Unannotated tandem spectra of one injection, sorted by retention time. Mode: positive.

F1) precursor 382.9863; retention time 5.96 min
**ABUNDANT (25-100%)** 114.039 174.041
**LESS ABUNDANT (5-25%)** 67.055 131.994 134.094 156.975 174.007 174.089 175.043 176.038 177.038 213.097 225.085 281.006 291.896 318.097 321.253 324.318 354.957 355.947 356.944 381.323

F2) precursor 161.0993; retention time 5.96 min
**ABUNDANT (25-100%)** 80.993 91.053 101.951 103.057 105.068 115.064 116.063 117.071 120.880 121.060 121.080 126.046 128.064 131.052 132.064 133.100 141.067 143.085 145.062 146.075 146.106 155.059

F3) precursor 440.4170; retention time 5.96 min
**ABUNDANT (25-100%)** 102.092 283.263 284.266 340.320
**LESS ABUNDANT (5-25%)** 45.991 95.088 97.104 109.103 154.971 246.160 259.799 285.276 297.108 300.289 311.757 323.960 340.141 341.319 345.158 376.310 438.259 440.411

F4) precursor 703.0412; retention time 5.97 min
**ABUNDANT (25-100%)** 111.047 114.033 174.044 174.084 174.129 176.043 187.140 226.946 256.015 274.135 315.161 315.190 341.114 366.880 382.979 383.947 462.654 474.163 508.579 521.310 573.047 604.742

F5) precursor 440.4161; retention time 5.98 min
**ABUNDANT (25-100%)** 283.263 284.267 340.321
**LESS ABUNDANT (5-25%)** 102.093 123.117 124.123 182.150 271.958 327.887 341.321 342.327 354.284
**LOW ABUNDANCE (0-5%)** 47.955 53.011 99.869 102.011 145.013 207.039 332.842 341.235 361.037 363.203

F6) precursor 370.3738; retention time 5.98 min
**ABUNDANT (25-100%)** 100.111 142.159
**LESS ABUNDANT (5-25%)** 84.866 91.059 99.964 107.082 137.070 142.049 143.164 145.102 168.001 169.151 185.125 190.180 199.047 202.183 203.188 212.101 227.135 247.082 324.325 370.368

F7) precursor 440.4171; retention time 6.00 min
**ABUNDANT (25-100%)** 228.063 283.263 340.322 341.320 382.190
**LESS ABUNDANT (5-25%)** 102.096 107.089 110.093 112.124 118.018 119.088 131.094 139.046 148.085 203.004 205.056 208.962 236.119 242.071 293.823 357.152 438.233

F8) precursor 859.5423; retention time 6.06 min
**ABUNDANT (25-100%)** 140.113 576.687 610.958 859.538
**LESS ABUNDANT (5-25%)** 107.967 129.058 162.998 185.977 291.229 327.227 386.118 394.329 409.090 414.818 419.236 509.306 565.165 585.380 619.617 678.729 697.098 744.547

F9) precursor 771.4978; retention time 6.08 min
**ABUNDANT (25-100%)** 121.071 184.110 226.958 257.111 275.885 301.152 410.105 420.814 433.011 438.158 438.270 438.916 461.858 523.279 528.395 597.826 631.210 679.295 683.441 692.802 703.408 769.483

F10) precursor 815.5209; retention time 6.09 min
**ABUNDANT (25-100%)** 815.515
**LESS ABUNDANT (5-25%)** 156.111 178.109 215.097 245.124 262.172 279.117 287.138 288.924 304.835 349.126 349.963 368.223 404.814 409.034 536.999 537.402 538.425 542.288 578.113 653.581 676.310

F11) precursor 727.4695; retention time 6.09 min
**ABUNDANT (25-100%)** 54.998 144.077 156.073 157.082 200.088 224.000 258.898 274.149 276.861 287.151 336.133 351.066 361.218 383.160 454.293 486.226 529.086 621.323 641.396 655.358 710.711 725.490

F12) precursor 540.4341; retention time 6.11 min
**ABUNDANT (25-100%)** 102.089 116.071 123.117 283.262 301.142 340.319 341.323
**LESS ABUNDANT (5-25%)** 135.001 163.082 185.947 222.994 235.074 247.918 261.110 267.109 278.183 284.267 351.133 367.357 396.860 425.748 482.131

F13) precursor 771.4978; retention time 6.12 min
**ABUNDANT (25-100%)** 129.909 155.065 188.064 195.108 229.119 271.017 271.158 283.805 287.137 301.138 371.158 373.193 405.904 490.267 492.734 507.277 553.539 603.049 685.377 695.391 706.457 757.654

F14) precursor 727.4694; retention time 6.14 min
**ABUNDANT (25-100%)** 727.461
**LESS ABUNDANT (5-25%)** 107.971 133.082 155.060 158.956 214.117 218.073 243.121 259.116 273.151 295.158 331.156 337.006 342.221 345.088 367.956 447.185 449.343 497.921 547.910 570.852 605.657

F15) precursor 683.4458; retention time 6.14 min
**ABUNDANT (25-100%)** 123.116 172.078 199.092 200.096 214.117 215.092 215.132 243.127 246.119 259.100 405.166 441.300 457.441 464.904 493.693 498.294 515.297 557.308 597.317 597.371 598.311 676.419

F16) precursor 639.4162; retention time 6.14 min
**ABUNDANT (25-100%)** 639.409
**LESS ABUNDANT (5-25%)** 45.003 111.007 156.075 199.098 215.076 243.118 259.116 271.171 287.141 294.861 303.145 306.122 308.340 360.247 376.201 419.244 553.306 554.299 555.291 625.397 627.410

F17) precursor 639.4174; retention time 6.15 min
**ABUNDANT (25-100%)** 111.040 155.064 156.076 199.093 201.018 201.073 215.087 227.129 243.124 287.146 425.301 513.241 553.298 567.328
**LESS ABUNDANT (5-25%)** 127.035 192.882 262.037 297.166 335.715 364.236 375.202 376.216

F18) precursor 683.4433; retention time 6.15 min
**ABUNDANT (25-100%)** 683.433
**LESS ABUNDANT (5-25%)** 111.045 112.048 132.087 133.069 142.063 215.074 222.985 227.123 229.114 243.134 245.140 271.145 309.134 315.172 331.178 416.137 435.242 447.990 512.302 559.078 645.364

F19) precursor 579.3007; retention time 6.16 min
**ABUNDANT (25-100%)** 301.139
**LESS ABUNDANT (5-25%)** 102.966 134.999 137.884 148.956 163.075 184.106 193.056 231.172 243.140 245.074 260.939 303.155 309.089 357.156 363.067 365.886 402.255 419.183 425.305 466.098 576.430

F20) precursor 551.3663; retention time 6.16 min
**ABUNDANT (25-100%)** 91.004 112.918 149.943 465.231 551.358
**LESS ABUNDANT (5-25%)** 127.036 129.989 135.006 199.098 215.085 218.076 287.148 310.872 321.039 321.860 356.863 425.215 434.060 469.947 536.391 545.417 547.860

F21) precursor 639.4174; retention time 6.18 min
**ABUNDANT (25-100%)** 111.043 127.042 140.080 170.096 171.064 199.092 201.074 218.085 287.145 325.879 348.167 391.168 401.158 418.360 438.212 450.686 465.879 467.302 553.298 554.288 555.334 619.430

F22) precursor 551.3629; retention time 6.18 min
**ABUNDANT (25-100%)** 551.357
**LESS ABUNDANT (5-25%)** 111.045 171.854 175.068 184.103 227.132 236.893 243.122 278.180 304.175 313.122 359.239 385.133 425.224 436.934 454.934 462.954 465.256 466.251 479.256 489.352 520.910

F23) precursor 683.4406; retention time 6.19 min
**ABUNDANT (25-100%)** 99.050 171.070 220.930 255.060 291.236 301.138 303.145 312.876 329.232 354.096 370.047 385.215 392.373 398.798 408.261 419.220 420.177 444.177 448.947 598.747 638.778 680.471

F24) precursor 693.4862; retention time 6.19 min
**ABUNDANT (25-100%)** 280.262 285.104 296.185 301.142 301.218 306.132 315.175 319.216 329.063 386.036 395.969 414.275 416.279 419.197 457.970 498.348 523.289 525.296 526.284 556.704 576.329 606.623

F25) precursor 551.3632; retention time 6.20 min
**ABUNDANT (25-100%)** 111.041 127.037 142.060 171.064 186.088 202.083 215.091 243.122 331.179 413.927 465.243 466.234 466.250
**LESS ABUNDANT (5-25%)** 135.972 143.064 157.087 199.098 290.731 388.057 425.228 454.930 459.389

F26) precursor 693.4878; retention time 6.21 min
**ABUNDANT (25-100%)** 693.477
**LESS ABUNDANT (5-25%)** 148.070 301.132 328.864 347.258 360.995 389.293 392.307 413.275 413.834 420.182 448.142 459.133 496.763 497.105 540.941 543.151 590.361 602.170 620.089 679.477 687.271

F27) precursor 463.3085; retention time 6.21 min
**ABUNDANT (25-100%)** 111.045 113.036 116.920 127.038 156.078 171.072 188.073 224.909 227.195 315.191 315.716 319.085 345.861 353.106 363.147 373.128 377.188 396.100 397.301 420.235 436.938 443.192

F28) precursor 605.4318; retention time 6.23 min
**ABUNDANT (25-100%)** 147.074 243.032 315.193 316.195 537.650
**LESS ABUNDANT (5-25%)** 88.961 184.130 250.179 283.886 346.209 390.830 394.082 401.816 435.757 437.250 438.254 494.092 545.170 558.975 559.318 583.379 599.248

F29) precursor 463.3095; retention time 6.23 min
**ABUNDANT (25-100%)** 102.013 111.045 119.049 127.033 130.023 141.051 171.067 171.096 215.083 218.888 254.158 264.183 299.359 307.279 321.029 332.150 377.106 377.195 386.302 392.220 414.299 419.168

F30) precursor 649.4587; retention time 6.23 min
**ABUNDANT (25-100%)** 649.453
**LESS ABUNDANT (5-25%)** 126.004 140.083 155.058 173.090 174.092 235.074 249.733 255.086 315.190 331.936 332.817 343.294 363.955 397.146 398.901 429.325 483.247 523.680 546.361 638.371 647.424

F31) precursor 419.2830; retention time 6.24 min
**ABUNDANT (25-100%)** 63.039 90.034 105.032 130.930 139.170 142.071 147.086 175.068 202.092 232.931 264.815 291.216 293.295 306.090 333.171 340.221 357.152 381.152 382.175 416.384 416.803 417.246

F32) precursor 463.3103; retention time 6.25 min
**ABUNDANT (25-100%)** 463.304
**LESS ABUNDANT (5-25%)** 73.096 95.089 107.967 127.039 186.090 199.089 203.021 235.120 240.982 284.889 298.921 319.223 339.209 355.236 358.011 371.200 377.181 379.207 419.178 419.366 455.676

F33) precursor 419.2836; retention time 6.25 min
**ABUNDANT (25-100%)** 117.077 120.081 129.047 155.070 171.066 184.890 185.982 199.786 215.018 221.057 239.070 259.129 265.926 289.855 293.134 321.121 323.222 324.214 331.210 357.092 360.326 400.723

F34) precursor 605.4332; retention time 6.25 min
**ABUNDANT (25-100%)** 147.081 181.043 266.111 267.858 313.221 340.067 352.342 368.296 375.253 389.830 397.197 401.190 402.219 405.234 448.242 474.176 491.484 500.064 505.830 537.280 560.773 590.437

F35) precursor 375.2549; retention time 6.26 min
**ABUNDANT (25-100%)** 102.093 106.071 125.129 145.022 149.899 165.062 166.081 167.079 174.134 192.926 196.104 227.970 250.176 260.142 287.937 289.151 294.758 296.134 302.196 325.168 335.159 360.220

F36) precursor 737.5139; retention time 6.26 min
**ABUNDANT (25-100%)** 737.508
**LESS ABUNDANT (5-25%)** 116.108 167.957 191.109 264.122 265.161 276.927 301.134 341.842 375.249 386.814 429.910 458.076 501.113 553.857 589.171 590.790 609.822 641.743 663.299 678.553 719.722

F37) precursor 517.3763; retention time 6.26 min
**ABUNDANT (25-100%)** 78.872 140.960 210.048 217.025 260.788 268.878 287.070 314.988 322.070 325.031 355.146 357.122 379.246 385.180 441.714 455.332 457.543 466.768 487.992 488.062 515.288 515.364

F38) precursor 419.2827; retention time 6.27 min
**ABUNDANT (25-100%)** 142.061 241.213 293.139 309.943 410.685 419.278
**LESS ABUNDANT (5-25%)** 135.003 161.010 180.080 222.896 222.991 225.817 240.139 264.885 269.910 291.236 305.151 307.341 317.086 333.071 384.196 391.140

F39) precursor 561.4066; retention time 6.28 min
**ABUNDANT (25-100%)** 79.106 138.134 147.055 148.948 149.980 184.884 259.174 296.918 301.131 354.925 367.135 371.154 386.470 394.271 410.733 458.280 469.873 492.177 517.350 519.321 521.159 559.477

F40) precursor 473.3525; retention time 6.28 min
**ABUNDANT (25-100%)** 70.897 95.085 125.983 135.001 146.081 180.080 181.040 186.166 224.930 234.937 244.946 248.159 259.292 262.926 267.959 285.124 320.868 329.225 371.208 372.159 432.050 448.267

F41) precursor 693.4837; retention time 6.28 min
**ABUNDANT (25-100%)** 133.077 184.890 199.064 245.012 249.229 301.139 356.253 403.181 413.283 420.165 443.141 469.412 471.415 472.245 488.255 536.722 547.533 573.337 605.108 608.403 618.062 671.773

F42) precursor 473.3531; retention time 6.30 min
**ABUNDANT (25-100%)** 473.346
**LESS ABUNDANT (5-25%)** 98.976 112.008 115.966 136.972 139.010 140.068 151.076 152.007 161.129 194.883 251.017 259.138 259.164 275.154 291.155 296.202 297.077 303.963 355.405 369.366 409.488

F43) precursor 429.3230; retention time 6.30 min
**ABUNDANT (25-100%)** 261.138 429.318
**LESS ABUNDANT (5-25%)** 120.957 157.167 192.147 194.178 205.909 224.924 227.141 228.114 250.123 266.099 275.141 330.277 344.948 345.857 359.197 360.243 365.201 365.981 368.365 411.105

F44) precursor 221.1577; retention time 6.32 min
**ABUNDANT (25-100%)** 91.050 98.996 100.956 105.070 109.103 110.058 111.078 115.051 119.087 121.100 123.076 123.985 133.066 133.101 137.063 137.100 138.071 147.118 158.084 158.106 163.108 193.153

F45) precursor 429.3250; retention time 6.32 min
**ABUNDANT (25-100%)** 132.005 162.945 172.113 202.109 217.087 233.174 234.096 248.062 251.081 262.185 285.151 285.178 291.209 299.280 310.171 312.299 313.196 340.111 364.992 371.166 372.859 413.198

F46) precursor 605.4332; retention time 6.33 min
**ABUNDANT (25-100%)** 117.073 136.918 156.078 170.942 184.133 202.112 203.120 283.742 299.080 301.855 313.203 316.870 326.875 359.315 431.675 446.769 457.191 466.678 470.521 588.307 601.658 603.446

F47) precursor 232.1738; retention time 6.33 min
**ABUNDANT (25-100%)** 105.071 119.084 125.060 149.084 159.111 160.115 161.083 184.114 188.157 189.122 202.127 202.970 203.143 207.036 216.136 217.110 217.145 225.038 230.121 232.172
**LESS ABUNDANT (5-25%)** 174.839 201.122

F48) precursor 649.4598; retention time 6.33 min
**ABUNDANT (25-100%)** 184.887 193.004 287.155 435.134 567.273 649.454
**LESS ABUNDANT (5-25%)** 120.059 157.079 218.050 239.138 241.152 243.895 263.120 306.944 340.174 351.305 372.214 386.228 419.191 430.931 479.195 545.138

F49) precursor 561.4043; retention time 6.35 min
**ABUNDANT (25-100%)** 155.068 156.922 202.157 222.979 249.899 261.106 262.839 270.087 287.198 311.280 318.839 367.105 372.191 373.136 391.184 391.254 423.153 430.191 488.436 501.061 503.350 536.861

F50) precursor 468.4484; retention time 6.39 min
**ABUNDANT (25-100%)** 102.093 311.295 312.296 368.350 369.354
**LESS ABUNDANT (5-25%)** 95.088 103.093 313.301 328.318 329.336 370.354 394.372
**LOW ABUNDANCE (0-5%)** 67.079 111.083 128.106 135.116 142.892 310.307 311.337 312.351 376.372 412.363

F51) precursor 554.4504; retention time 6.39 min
**ABUNDANT (25-100%)** 283.262 284.274 340.324 342.217 552.345
**LESS ABUNDANT (5-25%)** 102.089 135.006 141.987 166.958 168.939 274.145 281.883 318.992 319.098 335.188 340.358 341.332 489.161 538.272 551.255 551.344 551.811

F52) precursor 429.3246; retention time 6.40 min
**ABUNDANT (25-100%)** 429.318
**LESS ABUNDANT (5-25%)** 91.117 95.089 121.082 124.114 129.991 142.976 178.973 198.122 214.152 252.887 255.069 264.134 264.189 321.795 328.095 369.354 371.162 383.225 390.180 396.876 416.245

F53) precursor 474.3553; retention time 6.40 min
**ABUNDANT (25-100%)** 63.022 90.892 115.036 145.104 165.939 171.106 177.130 200.090 238.950 244.850 261.215 294.034 311.283 333.834 342.361 351.133 368.804 373.304 382.349 390.852 415.263 450.913

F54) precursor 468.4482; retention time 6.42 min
**ABUNDANT (25-100%)** 102.092 311.294 368.351
**LESS ABUNDANT (5-25%)** 48.049 52.929 76.985 91.053 109.915 123.118 157.129 194.155 216.893 258.079 287.826 312.296 313.302 323.261 328.321 329.160 329.329 364.296 369.353

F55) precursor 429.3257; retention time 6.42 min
**ABUNDANT (25-100%)** 429.320
**LESS ABUNDANT (5-25%)** 108.072 120.924 131.078 149.133 196.858 197.115 216.126 232.928 261.096 270.941 327.188 355.439 371.166 378.003 380.254 394.710 426.405 427.269 427.364
**LOW ABUNDANCE (0-5%)** 267.324 389.159

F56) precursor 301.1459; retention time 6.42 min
**ABUNDANT (25-100%)** 105.065 111.116 126.937 128.074 133.093 156.905 159.094 160.990 171.106 185.125 214.135 218.082 254.180 256.104 270.143 272.779 286.143
**LESS ABUNDANT (5-25%)** 179.904

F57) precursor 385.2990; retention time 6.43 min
**ABUNDANT (25-100%)** 123.890 133.983 140.031 147.108 158.091 161.128 167.993 176.043 199.067 217.195 233.079 266.999 269.182 271.128 274.297 278.094 303.883 337.678 344.186 350.272 357.069 359.827

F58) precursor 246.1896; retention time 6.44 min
**ABUNDANT (25-100%)** 230.155 231.161 246.186
**LESS ABUNDANT (5-25%)** 140.825 174.125 190.122 214.121 215.131 216.140 217.143 221.104 232.169
**LOW ABUNDANCE (0-5%)** 80.991 101.096 141.074 145.096 146.067 159.820 174.074 199.964 200.107 201.117

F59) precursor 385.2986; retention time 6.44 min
**ABUNDANT (25-100%)** 89.064 91.034 103.051 104.954 105.942 109.114 112.991 135.867 154.964 160.112 175.141 200.141 200.973 208.856 249.132 289.212 302.158 309.212 311.996 313.252 333.384 347.848

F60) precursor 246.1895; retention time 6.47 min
**ABUNDANT (25-100%)** 215.138 216.138 230.156 231.157 246.186
**LESS ABUNDANT (5-25%)** 92.970 103.057 114.972 131.071 149.070 159.044 172.123 174.129 175.100 187.042 189.040 198.018 205.053 214.131 232.163 238.096 239.110

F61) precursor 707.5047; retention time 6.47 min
**ABUNDANT (25-100%)** 133.080 143.057 225.895 275.951 304.304 371.167 399.235 402.886 457.284 482.167 525.284 526.307 531.410 588.925 590.278 597.170 644.161 644.389 659.236 672.465 672.837 702.242

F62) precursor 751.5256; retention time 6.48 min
**ABUNDANT (25-100%)** 751.517
**LESS ABUNDANT (5-25%)** 154.904 183.138 197.965 296.151 309.194 326.271 377.180 428.871 433.094 434.964 502.792 536.202 540.006 641.936 643.495 669.248 692.618 715.463 724.718 738.429 748.245

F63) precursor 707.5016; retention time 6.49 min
**ABUNDANT (25-100%)** 707.492
**LESS ABUNDANT (5-25%)** 146.103 173.043 249.141 269.973 383.113 471.048 644.833
**LOW ABUNDANCE (0-5%)** 175.010 229.116 309.985 315.207 329.189 337.013 361.264 361.790 366.213 447.808 589.775 650.277 666.501 698.549

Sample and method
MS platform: maXis
Extract: methanol
Dose: 10 µM
Run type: standard
Title: NIH Pharmacologically Active Library
